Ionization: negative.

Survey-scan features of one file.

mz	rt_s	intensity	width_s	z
180.908	4	7.9e0	4	-
162.989	5	1.7e1	6	-
352.854	6	1.0e1	4	-
218.876	6	1.0e1	6	-
103.922	8	1.1e1	4	-
218.868	9	9.1e0	4	-
190.931	11	1.8e1	4	-
118.992	11	9.1e0	5	-
262.858	12	1.4e1	7	-
162.984	13	2.1e1	9	-
206.977	13	2.5e1	13	-
116.929	14	2.0e1	6	-
160.899	14	8.5e0	7	-
178.980	14	1.2e1	4	-
150.925	15	7.1e0	3	-
190.931	17	2.4e1	6	-
116.933	17	1.8e1	6	-
173.873	17	1.4e1	4	-
180.903	17	8.1e0	7	-
118.993	19	8.3e0	4	-
469.795	19	7.1e0	4	-
174.881	20	1.2e1	5	-
103.928	20	9.4e0	4	-
118.997	20	9.0e0	3	-
218.878	23	1.0e1	5	-
118.992	23	6.8e0	2	-
178.974	24	7.4e0	3	-
152.906	25	7.1e0	5	-
145.933	25	8.0e0	4	-
206.980	26	2.1e1	4	-
103.923	27	1.3e1	4	-
174.880	27	1.2e1	5	-
134.990	27	1.3e1	7	-
210.956	28	8.1e0	5	-
210.949	28	8.3e0	7	-
180.905	28	7.9e0	6	-
173.876	29	1.8e1	18	-
183.015	29	1.3e1	11	-
174.887	30	8.1e0	4	-
118.999	30	7.1e0	3	-
